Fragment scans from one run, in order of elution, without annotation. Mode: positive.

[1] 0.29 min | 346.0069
> 25 %: m/z 97.0716 111.0873 112.0951 302.0178
5–25 %: m/z 98.0750 99.9374 101.9619 111.9811 113.9729 114.9586 130.9641 145.9884 146.9642 156.9972 258.0322 303.0457 304.3609 305.0385

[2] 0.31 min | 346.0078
> 25 %: m/z 97.0684 102.0496 112.0980 302.0307 303.0213
5–25 %: m/z 93.9959 95.0564 99.0868 111.0930 127.9722 128.9472 156.9842 165.9743 171.0574 270.8692 284.9218 299.9993 305.0601

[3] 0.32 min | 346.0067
> 25 %: m/z 97.0713 111.0866 112.0967 302.0197
5–25 %: m/z 90.9695 95.0574 96.9567 98.0738 99.1009 114.9676 115.9655 116.0132 158.0087 159.0246 172.0813 261.0240 303.0355 304.0158

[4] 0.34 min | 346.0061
> 25 %: m/z 111.0928 112.0984 258.0205 302.0138
5–25 %: m/z 97.0775 97.9648 102.9770 128.9418 133.9870 134.9516 148.9910 149.9572 300.0248 301.0277 302.3132 303.0220 346.0036
≤ 5 %: m/z 287.2709

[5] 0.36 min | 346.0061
> 25 %: m/z 112.1004 258.0388 302.0192 303.0224
5–25 %: m/z 97.0667 98.0784 99.0883 102.9404 111.0905 113.9823 127.9788 146.9582 148.8479 257.8438 261.0327 288.2155 300.0255 304.0422

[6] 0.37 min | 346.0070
> 25 %: m/z 97.0681 111.0879 112.0982 302.0269
5–25 %: m/z 95.9598 98.0778 99.9114 116.0029 154.0319 157.0264 174.0281 258.0225 259.0266 303.0356 304.0094
≤ 5 %: m/z 99.1215 111.8882 258.7097

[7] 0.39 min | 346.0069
> 25 %: m/z 97.0703 111.0936 112.1033 302.0274
5–25 %: m/z 98.0800 99.0861 113.1125 114.9357 115.9708 116.9894 137.0097 146.9823 150.9899 156.9916 171.0207 258.0520 260.0126 300.0399

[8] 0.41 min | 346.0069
> 25 %: m/z 112.0990 302.0155
5–25 %: m/z 97.0830 97.9614 99.0839 99.9457 111.0902 113.9617 114.9635 132.9382 145.9800 152.8509 157.0251 172.0319 258.0338 261.1137 304.0121 344.0471

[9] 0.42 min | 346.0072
> 25 %: m/z 112.1027 258.0284 302.0225 303.0173
5–25 %: m/z 95.0585 97.0733 98.0851 99.0902 99.9436 100.0916 116.9798 133.9848 134.9589 145.9939 162.9871 282.0282 286.9974 304.0272

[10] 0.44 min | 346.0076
> 25 %: m/z 97.0688 112.0945 116.9809 258.0181 302.0191
5–25 %: m/z 99.0872 100.0911 111.0829 113.0958 117.9566 119.9617 149.0294 160.9916 161.9742 259.0432 300.3060 303.0075 344.0102

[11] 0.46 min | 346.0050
> 25 %: m/z 112.1004 302.0221
5–25 %: m/z 95.0571 97.0683 98.0828 100.9565 111.0854 114.9868 116.9908 158.0071 174.0073 258.0164 287.0717 300.2295 300.9024 301.7911 303.0355
≤ 5 %: m/z 302.8282

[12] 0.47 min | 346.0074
> 25 %: m/z 99.0876 111.0873 112.0954 302.0171
5–25 %: m/z 97.0645 98.0789 113.0997 115.9611 116.9494 133.0024 155.9886 157.0054 164.9659 258.0256 271.8407 300.0298 301.0403 303.0135

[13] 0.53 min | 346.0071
> 25 %: m/z 112.0946 302.0214
5–25 %: m/z 95.0531 97.0719 99.0819 100.0838 101.9452 111.0939 133.9419 142.9881 144.0008 146.9521 158.9935 258.0363 285.1414 286.9667 303.0385 346.0045

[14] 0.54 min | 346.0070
> 25 %: m/z 111.0878 112.0995 302.0222 303.0273
5–25 %: m/z 94.0659 98.0896 99.0898 109.0794 109.9527 113.0939 127.9796 130.9968 150.9957 258.0172 259.0333 289.2361 301.0284 301.8787

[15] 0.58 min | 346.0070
> 25 %: m/z 97.0739 112.0994 302.0190
5–25 %: m/z 99.0840 108.9733 111.0886 131.9436 144.9714 146.9888 201.9995 259.0327 303.0230 304.0168 344.0178
≤ 5 %: m/z 257.7935 258.1894 258.7584 258.8625

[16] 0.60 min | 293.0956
> 25 %: m/z 114.0531 132.0648
5–25 %: m/z 115.0170 160.0643

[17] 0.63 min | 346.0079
> 25 %: m/z 97.0726 99.0894 112.0944 258.0257 302.0216
5–25 %: m/z 90.9165 103.9726 111.9748 114.1023 116.9807 132.9396 230.0683 259.0604 260.0079 302.2980 303.0269 304.0284 344.0042

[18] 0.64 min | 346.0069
> 25 %: m/z 97.0709 111.0929 112.1081 302.0146
5–25 %: m/z 95.0541 98.0853 98.9748 110.9714 115.9339 117.9755 134.9933 144.0957 145.9896 147.0040 155.9854 258.0319 303.0339
≤ 5 %: m/z 133.0297

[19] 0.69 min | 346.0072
> 25 %: m/z 112.1033 302.0146
5–25 %: m/z 97.0677 97.9662 98.0780 111.0954 115.0007 136.9636 150.9944 171.0224 229.9932 258.0204 294.9027 296.8551 299.0663 303.0255 303.1341 343.8818

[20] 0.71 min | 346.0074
> 25 %: m/z 97.0708 112.1014 302.0191
5–25 %: m/z 132.9375 134.9585 202.1125 243.0066 256.0246 258.0230 297.7093 303.0189 305.0215 346.0056
≤ 5 %: m/z 99.9439 130.9592 259.0119 301.8437 303.2908

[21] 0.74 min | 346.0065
> 25 %: m/z 97.0675 99.0843 112.0973 302.0201
5–25 %: m/z 96.9529 100.9675 101.9777 111.0854 113.0987 130.9617 149.9446 172.9920 217.0544 258.0306 302.1173 303.0247 326.1675 346.0025

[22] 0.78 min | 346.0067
> 25 %: m/z 97.0729 99.0896 112.0949 302.0230
5–25 %: m/z 96.9944 97.9635 111.0884 114.9662 146.9619 149.9871 166.0708 257.0298 258.0349 300.0185 300.9164 303.0215
≤ 5 %: m/z 260.0359 304.9977

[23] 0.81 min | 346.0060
> 25 %: m/z 97.0768 112.0954 258.0169 302.0132
5–25 %: m/z 95.0613 98.9815 99.0851 111.0854 112.9427 114.9741 119.0337 128.0072 145.9790 148.9797 303.0211 303.1505 305.0233 346.0065

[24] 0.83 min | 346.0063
> 25 %: m/z 112.0961 258.0365 302.0204
5–25 %: m/z 97.0716 101.9604 111.1033 111.9858 113.1121 114.9319 115.9798 116.9839 127.9706 133.9871 140.0015 224.1176 299.0842 299.8741 303.0143

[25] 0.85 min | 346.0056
> 25 %: m/z 97.0699 111.0895 112.0969 114.9286 302.0214
5–25 %: m/z 99.0818 103.0711 116.0020 116.0668 116.9977 119.9771 136.0475 148.9728 164.9691 248.8653 258.0263 303.0280 342.3023

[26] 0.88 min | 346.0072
> 25 %: m/z 97.0736 99.0885 111.0913 112.0992 258.0205 300.0263 302.0235 303.0385
5–25 %: m/z 100.9549 113.1004 116.9427 118.9656 131.9890 192.9993 199.0025 212.0322 229.9938 284.0280

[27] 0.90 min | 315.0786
> 25 %: m/z 281.0544

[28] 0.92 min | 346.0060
> 25 %: m/z 112.0938 258.0310 302.0229 303.0237
5–25 %: m/z 97.0720 98.0625 99.0842 105.0684 111.0819 113.0952 114.9751 116.9877 128.0025 133.9818 142.9788 174.0154 212.0246 328.8600

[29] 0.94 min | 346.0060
> 25 %: m/z 97.0737 99.0887 112.0983 258.0237 302.0135 346.0090
5–25 %: m/z 96.0401 111.0910 113.1012 116.9770 131.0024 155.0223 243.0488 256.0593 259.0223 276.0611 303.0315 310.8897

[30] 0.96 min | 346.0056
> 25 %: m/z 99.0871 112.0982 258.0268 302.0177
5–25 %: m/z 95.0563 97.0685 97.9926 100.0903 101.9662 111.0970 111.9682 113.1052 114.0898 119.9721 186.0412 257.2422 260.0585 302.9989

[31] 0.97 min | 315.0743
> 25 %: m/z 79.1007 168.9292 210.2644 253.0653 269.9206 279.2258 304.9109

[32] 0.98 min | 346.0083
> 25 %: m/z 95.0528 111.0903 112.1002 302.0161
5–25 %: m/z 99.0886 110.0262 114.9716 116.9444 156.9708 171.0187 173.0309 257.8853 258.0374 258.9873 262.9669 284.0776 300.0240 318.0326

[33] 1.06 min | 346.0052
> 25 %: m/z 111.0880 112.0987 258.0180 302.0240
5–25 %: m/z 99.0863 100.9465 102.9689 113.1166 113.9770 116.9843 154.0228 171.0249 174.9651 286.0022 300.0287 302.3274 302.8288 304.0904

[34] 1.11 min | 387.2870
> 25 %: m/z 97.0600 99.0783 105.0616 256.9889 271.1954 280.0092 307.2444 315.9426 318.9770 329.1678 337.9861 387.2921
5–25 %: m/z 272.1890 280.2306 309.9135 322.8978 342.9648 346.9612

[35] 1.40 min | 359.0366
> 25 %: m/z 269.0567 301.0359
5–25 %: m/z 96.9174 112.8899 114.8951 116.8976 132.0152 215.1670 255.2549 288.9056 299.0605 302.0945 303.8466 313.0320
≤ 5 %: m/z 254.9352 268.8241 317.2253

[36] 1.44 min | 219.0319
> 25 %: m/z 102.0525
5–25 %: m/z 100.9148 108.1532
≤ 5 %: m/z 205.7722

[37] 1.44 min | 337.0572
> 25 %: m/z 337.0598
5–25 %: m/z 279.0537
≤ 5 %: m/z 96.9196 103.9760 125.0512 132.0015 203.0790 204.0314 247.0779 262.1278 275.0558 280.0613 291.0356 293.0763 309.0524 335.2253

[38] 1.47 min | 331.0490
> 25 %: m/z 331.0497
5–25 %: m/z 98.9165 269.0420 273.0067 287.0430 287.1484 301.0630 305.0695
≤ 5 %: m/z 83.9937 104.9840 288.0620 288.1689 289.0590 291.9297 308.8984 310.0591 328.7615

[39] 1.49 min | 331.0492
> 25 %: m/z 269.0431 331.0534
5–25 %: m/z 287.0529
≤ 5 %: m/z 114.0125 115.9031 123.0847 164.0370 181.7885 252.0437 270.0132 284.0447 287.1666 288.0647 291.0986 294.8166 303.0880 305.0850 329.2797

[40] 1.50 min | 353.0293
> 25 %: m/z 108.0782 112.8929 116.9842 178.0172 204.0142 263.0447 264.0490 265.0349 295.0117 307.0403 309.0396 309.1506 310.0341 335.0009 349.0739
5–25 %: m/z 291.0353 297.8902 308.0683

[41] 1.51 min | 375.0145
> 25 %: m/z 287.0494 331.0427 375.0124
5–25 %: m/z 110.9919 118.0845 135.0041 184.9408 257.0474 259.9399 267.0510 269.0372 271.0129 303.0269 315.1873 317.0388 328.9953 336.9144 349.0461

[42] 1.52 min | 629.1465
> 25 %: m/z 337.0598
5–25 %: m/z 315.0808 338.0627
≤ 5 %: m/z 279.0580 316.0845 339.0594 412.9606 629.1413

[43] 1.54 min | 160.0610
> 25 %: m/z 103.0328
5–25 %: m/z 102.0857 103.1254 114.0420

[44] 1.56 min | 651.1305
> 25 %: m/z 315.0783 359.0440
5–25 %: m/z 269.0482 316.0803 360.0530 651.1316
≤ 5 %: m/z 270.0485 301.0344 317.0860 337.0598 353.0224 361.0412

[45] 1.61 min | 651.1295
> 25 %: m/z 315.0787 359.0428 651.1293
5–25 %: m/z 269.0484 301.0442 316.0797 360.0415
≤ 5 %: m/z 131.9962 293.0900 302.0364 337.0535 361.0352 403.0053

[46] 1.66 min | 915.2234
> 25 %: m/z 315.0756 331.0482 332.0562 333.0510 334.0584 625.1329
5–25 %: m/z 335.0641 337.0421 353.0480 372.0089 380.0884 624.1703 645.1309 651.1340 652.1164 749.0655 767.2678 771.0184

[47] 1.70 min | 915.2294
> 25 %: m/z 315.0777 331.0526 332.0468 333.0478 624.1425
5–25 %: m/z 113.1415 309.0588 337.0629 353.0458 354.0743 359.0424 381.0281 625.1238 625.2678 627.1006 645.3094 718.1163 898.1226

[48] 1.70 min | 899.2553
> 25 %: m/z 315.0802 316.0836 317.0818
5–25 %: m/z 313.6984 319.0885 331.0381 339.0490 375.0164 422.7383 486.1927 535.9655 609.1436 610.1473 629.1404 668.0601 682.0574
≤ 5 %: m/z 314.8566 316.9634

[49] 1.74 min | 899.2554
> 25 %: m/z 315.0753 316.0819
5–25 %: m/z 271.9993 293.0934 302.8769 317.1765 318.1245 331.0240 517.9135 607.1295 608.1735 609.2007 628.9679 696.0665 735.9486
≤ 5 %: m/z 316.9065 501.0090 802.0248

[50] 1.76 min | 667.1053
> 25 %: m/z 293.0898 315.0842 337.0562 375.0090 667.0964
5–25 %: m/z 267.8201 314.9046 315.3763 316.0917 331.0594 332.0588 368.0423 374.8313 375.1419 375.7299 376.0309 378.9934 556.4677

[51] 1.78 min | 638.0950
> 25 %: m/z 293.0957
5–25 %: m/z 114.0610 132.0617 294.0955
≤ 5 %: m/z 102.0513 136.0518 159.9627 284.0141 295.1268 346.0182 346.9969 348.0211 437.7811

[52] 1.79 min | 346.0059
> 25 %: m/z 98.9767 99.0804 111.0841 112.0994 113.1045 116.9789 130.9579 145.9901 258.0285 259.0417 302.0186 308.8535
5–25 %: m/z 96.0594 142.9951 276.1044 292.0025 303.0146 304.0050

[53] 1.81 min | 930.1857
> 25 %: m/z 293.0938 295.0913 315.0840 348.0478 349.0269 375.0084 640.0666 667.1921
5–25 %: m/z 174.9917 257.0736 296.0926 347.0047 377.9891 607.1548 639.1119 641.1155 744.0321 810.9467

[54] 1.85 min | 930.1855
> 25 %: m/z 293.0909 294.1183 295.0832 315.0709 337.0631 638.0909 639.0981 640.1005 667.0794 791.1171
5–25 %: m/z 331.0512 342.0241 355.0266 374.9820 429.0161 576.8702 629.1761 637.2516

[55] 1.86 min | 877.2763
> 25 %: m/z 293.1021 294.1029 295.0918 331.1574
5–25 %: m/z 293.7701 296.8708 343.0505 414.0872 506.0268 771.0659 781.9120
≤ 5 %: m/z 115.0396 295.8394 297.7101 410.3650 625.2775 818.0283

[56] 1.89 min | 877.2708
> 25 %: m/z 293.0941 294.1010 295.1065 315.0564
5–25 %: m/z 293.8453 331.0428 421.0387 429.2034 638.9601 683.0808
≤ 5 %: m/z 137.8765 584.7545

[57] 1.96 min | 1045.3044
> 25 %: m/z 293.0960
5–25 %: m/z 294.1023 585.1859 586.1841
≤ 5 %: m/z 315.0854 585.3682 586.3396

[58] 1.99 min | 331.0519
> 25 %: m/z 315.0590 331.0505
5–25 %: m/z 306.0795 329.2500

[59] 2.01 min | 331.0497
> 25 %: m/z 133.1085 267.0002 270.0565 288.0585 289.0294 305.0545
5–25 %: m/z 252.9912

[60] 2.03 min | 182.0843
> 25 %: m/z 91.0501 107.0474 119.0478 123.0379
5–25 %: m/z 92.0503 94.0330 95.0467 103.0602 108.0558 117.0504 120.0520 121.0641 136.0687 137.1113 147.0392
≤ 5 %: m/z 124.0937 135.9092 165.0554

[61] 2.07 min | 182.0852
> 25 %: m/z 91.0487 92.0520 107.0517 119.0471 123.0397 136.0735
5–25 %: m/z 93.0558 95.0439 96.0445 96.9699 108.0858 109.0594 113.9607 118.0505 118.0986 124.0464
≤ 5 %: m/z 120.0450 137.0812

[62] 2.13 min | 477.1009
> 25 %: m/z 302.0215 344.0229 346.0141
5–25 %: m/z 99.0831 112.1010 115.9808 172.0120 300.0136 347.0146 384.9235 459.9606
≤ 5 %: m/z 100.9633 144.0125 152.0207 301.7538 302.7952 346.4075 379.9683

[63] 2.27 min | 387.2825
> 25 %: m/z 103.0573 109.0586 272.1921 327.7211 342.0268 347.0401
5–25 %: m/z 272.8999 308.9959 326.7046 347.2660 347.6619

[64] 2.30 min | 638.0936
> 25 %: m/z 293.0972
5–25 %: m/z 132.0626 160.0560 294.0963 347.0200
≤ 5 %: m/z 114.0498 295.1003 349.0164

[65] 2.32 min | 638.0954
> 25 %: m/z 293.0956
5–25 %: m/z 132.0635 294.1004
≤ 5 %: m/z 114.0485 160.0558 347.0157

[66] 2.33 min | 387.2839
> 25 %: m/z 97.0616 109.0573 110.0611 387.2867
5–25 %: m/z 122.0501 253.1880 289.2025 289.6929 308.0930 308.3758 318.0497 323.9895 344.1204 345.9883

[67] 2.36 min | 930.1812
> 25 %: m/z 293.1019 348.0680 349.0136 638.1008 639.0880 640.0881
5–25 %: m/z 132.0622 294.7082 305.1302 315.0963 346.9627 387.6788 502.9809 634.2883 641.4738 646.5739 704.9500 782.9446

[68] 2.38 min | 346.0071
> 25 %: m/z 97.0734 111.0899 112.0988 302.0193
5–25 %: m/z 131.9721 145.9872 231.0666 258.0299 303.0290 346.0076
≤ 5 %: m/z 95.0496 98.0753 109.0710 111.9670 133.9920 139.9812 174.0025 300.0270

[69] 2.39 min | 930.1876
> 25 %: m/z 293.1002 295.0960 348.0652 349.0609 638.1047 639.1017
5–25 %: m/z 258.0246 304.0263 315.0828 346.8531 537.0942 635.5848 638.3262 640.1409 641.1501 642.1171 805.0273
≤ 5 %: m/z 640.0167

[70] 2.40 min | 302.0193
> 25 %: m/z 110.0644
5–25 %: m/z 111.0847 112.7195 197.4617
≤ 5 %: m/z 113.3441 141.5754

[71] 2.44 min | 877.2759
> 25 %: m/z 293.0987 294.0968 295.1012
5–25 %: m/z 238.8176 293.9439 294.2550 565.9052

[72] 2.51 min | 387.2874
> 25 %: m/z 97.0579 387.2830
5–25 %: m/z 105.0602 109.0529 128.0652 253.1889 271.2155 305.0108 322.8818 349.0111 367.2024
≤ 5 %: m/z 283.1300 368.8388

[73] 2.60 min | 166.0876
> 25 %: m/z 103.0495 120.0797
5–25 %: m/z 102.0410 121.0846
≤ 5 %: m/z 91.0495 93.0619 104.0334 106.0573 107.0431 117.0619 124.0557 146.9701

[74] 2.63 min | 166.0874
> 25 %: m/z 103.0499 120.0791
5–25 %: m/z 102.0452 104.0506 107.0431 118.0601 121.0796
≤ 5 %: m/z 91.0542 93.0591

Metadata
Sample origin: Homo sapiens
Mass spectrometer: micrOTOF-Q II
Study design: Metabolomics and lipidomics of cells infected with SARS-CoV-2 to find biomarkers of the inflammatory condition.
Sample: method: HPLC-MS, micrOTOF-Q II
Study: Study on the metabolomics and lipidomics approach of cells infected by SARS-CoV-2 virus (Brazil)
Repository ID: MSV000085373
